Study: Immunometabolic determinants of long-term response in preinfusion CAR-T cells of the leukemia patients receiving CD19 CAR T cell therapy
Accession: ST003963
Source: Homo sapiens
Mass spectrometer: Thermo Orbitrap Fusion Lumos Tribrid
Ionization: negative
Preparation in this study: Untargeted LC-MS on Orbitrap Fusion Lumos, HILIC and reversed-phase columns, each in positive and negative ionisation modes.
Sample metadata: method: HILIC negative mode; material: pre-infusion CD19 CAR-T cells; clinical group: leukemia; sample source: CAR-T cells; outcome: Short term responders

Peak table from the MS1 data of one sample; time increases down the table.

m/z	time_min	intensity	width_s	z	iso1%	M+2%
216.8808	0.08	2.9e4	9	-	-	-
140.9943	0.08	2.9e4	21	-	-	-
124.9840	0.08	2.9e4	7	-	-	-
137.0275	0.08	2.6e4	42	-	-	-
185.0570	0.08	2.6e4	5	-	-	-
179.0382	0.09	2.9e5	53	1	11	-
292.8914	0.09	1.5e5	43	-	-	-
174.9340	0.09	1.3e5	54	-	-	-
202.4728	0.09	8.5e4	7	-	-	-
221.0307	0.09	8.1e4	44	-	-	-
257.9606	0.09	7.3e4	41	-	-	-
151.0402	0.09	6.3e4	29	-	-	-
243.9168	0.09	6.2e4	42	-	-	-
143.0353	0.09	6.1e4	51	-	-	-
197.0610	0.09	5.8e4	2	-	-	-
280.9974	0.09	5.5e4	18	-	-	-
141.0558	0.09	5.0e4	52	-	-	-
127.8974	0.09	4.9e4	53	-	-	-
162.9399	0.09	4.7e4	8	-	-	-
197.0431	0.09	4.1e4	29	-	-	-
174.9546	0.09	4.1e4	44	-	-	-
97.0044	0.09	4.1e4	8	-	-	-
197.9939	0.09	3.8e4	23	-	-	-
336.8986	0.09	3.7e4	18	-	-	-
155.0351	0.09	3.4e4	26	-	-	-
215.1290	0.09	3.2e4	7	-	-	-
128.9830	0.09	3.1e4	3	-	-	-
235.1213	0.09	2.7e4	5	-	-	-
196.8433	0.09	2.6e4	7	-	-	-
121.0139	0.09	2.6e4	42	-	-	-
109.9997	0.10	1.6e5	12	-	-	-
118.0299	0.10	8.4e4	6	-	-	-
126.0197	0.10	7.6e4	41	-	-	-
141.9375	0.10	4.8e4	4	-	-	-
149.0609	0.10	4.5e4	7	-	-	-
138.9875	0.10	4.0e4	51	-	-	-
208.9347	0.10	3.8e4	19	-	-	-
140.9861	0.10	3.4e4	7	-	-	-
300.9682	0.10	2.9e4	17	-	-	-
206.1549	0.10	2.8e4	4	-	-	-
99.0088	0.11	2.4e5	36	-	-	-
138.0197	0.11	1.9e5	53	-	-	-
113.0244	0.11	1.5e5	39	-	-	-
97.0295	0.11	4.7e4	39	-	-	-
173.0455	0.11	3.3e4	50	-	-	-
126.0560	0.11	2.9e4	52	-	-	-
125.0608	0.11	2.8e4	34	-	-	-
113.9943	0.12	1.4e5	3	-	-	-
124.0041	0.12	1.1e5	26	-	-	-
287.9791	0.12	1.1e5	17	-	-	-
292.9458	0.12	1.0e5	44	-	-	-
131.0714	0.12	6.4e4	42	-	-	-
316.9821	0.12	6.3e4	19	-	-	-
111.0452	0.12	5.4e4	25	-	-	-
150.1012	0.12	3.9e4	27	-	-	-
198.9908	0.12	3.2e4	40	-	-	-
201.9866	0.12	2.9e4	5	-	-	-
196.9946	0.13	3.0e5	44	-	-	-
83.0251	0.13	1.7e5	45	-	-	-
117.0557	0.13	1.4e5	31	-	-	-
233.9243	0.13	1.2e5	44	1	16	-
234.9215	0.13	1.1e5	42	-	-	-
103.0401	0.13	1.1e5	51	-	-	-
201.6835	0.13	9.0e4	8	-	-	-
127.0037	0.13	6.1e4	14	-	-	-
99.0452	0.13	5.9e4	51	-	-	-
125.0357	0.13	5.0e4	26	-	-	-
125.0245	0.13	4.2e4	29	-	-	-
275.0359	0.13	3.6e4	43	-	-	-
142.0203	0.13	3.3e4	47	-	-	-
130.0147	0.13	3.1e4	31	-	-	-
130.0510	0.13	3.1e4	45	-	-	-
142.0146	0.13	3.0e4	25	-	-	-
150.0422	0.13	2.6e4	11	-	-	-
95.0251	0.14	2.8e5	45	-	-	-
263.9398	0.14	2.8e5	46	-	-	-
135.0452	0.14	1.9e5	17	-	-	-
202.0548	0.14	1.5e5	6	-	-	-
87.0200	0.14	9.9e4	26	-	-	-
120.0569	0.14	9.8e4	30	-	-	-
141.0306	0.14	9.5e4	53	-	-	-
243.8994	0.14	5.9e4	24	-	-	-
314.9281	0.14	5.5e4	38	-	-	-
334.9385	0.14	5.4e4	19	-	-	-
140.0353	0.14	5.3e4	41	-	-	-
139.0401	0.14	4.6e4	22	-	-	-
215.0923	0.14	4.2e4	49	-	-	-
202.4765	0.14	3.9e4	4	-	-	-
305.9868	0.14	3.8e4	41	-	-	-
74.0247	0.14	3.5e4	39	-	-	-
130.0592	0.14	3.1e4	35	-	-	-
128.0354	0.15	1.5e5	44	-	-	-
127.0401	0.15	1.0e5	37	-	-	-
265.9469	0.15	9.1e4	44	-	-	-
152.0354	0.15	6.9e4	39	-	-	-
199.1346	0.15	5.5e4	14	-	-	-
120.0166	0.15	4.5e4	42	-	-	-
199.0362	0.15	4.0e4	51	-	-	-
293.8910	0.15	3.5e4	25	-	-	-
127.9990	0.15	3.3e4	18	-	-	-
120.0383	0.15	2.8e4	52	-	-	-
103.0150	0.16	2.6e5	15	-	-	-
122.0329	0.16	1.6e5	26	-	-	-
102.0098	0.16	1.4e5	50	-	-	-
119.9470	0.16	1.3e5	42	-	-	-
234.9759	0.16	1.2e5	21	-	-	-
102.0197	0.16	1.2e5	53	-	-	-
149.0245	0.16	9.9e4	28	-	-	-
115.0150	0.16	9.2e4	35	-	-	-
123.0089	0.16	7.3e4	28	-	-	-
123.0200	0.16	7.0e4	37	-	-	-
291.9886	0.16	6.2e4	20	-	-	-
166.0509	0.16	6.0e4	19	-	-	-
116.9724	0.16	4.4e4	43	-	-	-
110.0361	0.16	3.6e4	31	-	-	-
163.0037	0.16	3.3e4	9	-	-	-
271.2277	0.16	2.8e4	4	-	-	-
227.1648	0.16	2.6e4	40	-	-	-
294.8883	0.16	2.6e4	11	-	-	-
116.0353	0.17	9.7e4	53	-	-	-
297.9590	0.17	4.4e4	28	-	-	-
202.0488	0.18	6.1e4	12	-	-	-
409.1083	0.18	4.3e4	3	-	-	-
113.9943	0.19	1.4e5	4	-	-	-
112.9901	0.19	1.2e5	11	-	-	-
158.9471	0.19	1.1e5	13	-	-	-
85.0059	0.19	6.3e4	8	-	-	-
155.0715	0.19	5.9e4	52	-	-	-
236.9713	0.19	4.9e4	15	-	-	-
199.0078	0.19	4.8e4	51	-	-	-
156.9986	0.19	4.7e4	46	-	-	-
94.0047	0.19	4.4e4	30	-	-	-
117.9326	0.19	3.2e4	7	-	-	-
150.0019	0.19	2.7e4	7	-	-	-
112.9812	0.19	5.2e4	6	-	-	-
198.9546	0.19	5.2e4	38	-	-	-
432.9537	0.19	4.0e4	44	-	-	-
162.0422	0.19	3.6e4	19	-	-	-
256.2362	0.19	3.3e4	36	-	-	-
200.9121	0.19	2.8e4	40	-	-	-
241.1443	0.19	2.7e4	16	-	-	-
118.9654	0.19	2.6e4	37	-	-	-
183.8641	0.19	2.6e4	4	-	-	-
132.9545	0.19	2.5e4	21	-	-	-
103.9568	0.20	4.1e4	53	-	-	-
116.0434	0.20	3.6e4	36	-	-	-
288.9757	0.20	3.2e4	43	-	-	-
356.1716	0.20	3.0e4	42	-	-	-
157.0507	0.22	7.5e4	52	-	-	-
130.9574	0.22	5.5e4	45	-	-	-
178.2920	0.22	5.0e4	9	-	-	-
111.0201	0.23	2.7e5	22	-	-	-
109.0408	0.23	5.6e4	52	-	-	-
173.0042	0.23	5.3e4	43	-	-	-
112.0405	0.23	4.8e4	45	-	-	-
276.9314	0.23	4.2e4	20	-	-	-
202.0263	0.23	3.1e4	4	-	-	-
86.0014	0.23	3.1e4	23	-	-	-
130.9313	0.23	2.8e4	8	-	-	-
279.9604	0.23	2.7e4	7	-	-	-
156.0303	0.24	4.5e4	52	-	-	-
94.9950	0.24	4.5e4	53	-	-	-
98.9756	0.24	4.3e4	25	-	-	-
142.0509	0.24	3.5e4	20	-	-	-
169.0507	0.24	2.9e4	23	-	-	-
94.9720	0.25	1.1e5	51	-	-	-
83.0503	0.25	4.0e4	28	-	-	-
185.0459	0.25	3.4e4	40	-	-	-
143.9915	0.26	1.1e5	44	-	-	-
264.9401	0.26	4.9e4	44	-	-	-
129.9896	0.26	3.5e4	43	-	-	-
156.9909	0.26	3.3e4	44	-	-	-
264.9502	0.26	3.1e4	17	-	-	-
156.0667	0.26	2.8e4	11	-	-	-
271.2277	0.26	2.7e4	4	-	-	-
213.1494	0.27	5.8e4	51	-	-	-
113.9943	0.28	1.6e5	12	-	-	-
158.9454	0.28	8.4e4	16	-	-	-
260.9969	0.28	2.8e4	9	-	-	-
211.0978	0.28	2.7e4	8	-	-	-
263.9497	0.29	2.2e5	45	-	-	-
151.0708	0.29	8.7e4	54	-	-	-
287.9756	0.29	7.5e4	17	-	-	-
112.9813	0.29	5.5e4	6	-	-	-
258.9208	0.29	3.3e4	40	-	-	-
268.9421	0.30	1.2e5	32	-	-	-
215.9599	0.30	7.3e4	25	-	-	-
178.9838	0.30	3.7e4	44	-	-	-
273.8913	0.30	3.0e4	22	-	-	-
261.8924	0.30	2.6e4	22	-	-	-
158.9120	0.31	1.5e5	59	-	-	-
183.1027	0.31	3.8e4	51	-	-	-
162.8391	0.31	3.5e4	28	-	-	-
159.1026	0.31	3.3e4	47	-	-	-
201.3519	0.32	6.7e4	3	-	-	-
189.8581	0.32	6.1e4	25	-	-	-
202.8094	0.32	5.9e4	4	-	-	-
315.8334	0.32	5.7e4	25	-	-	-
202.0383	0.32	5.5e4	5	-	-	-
254.9611	0.32	4.0e4	42	-	-	-
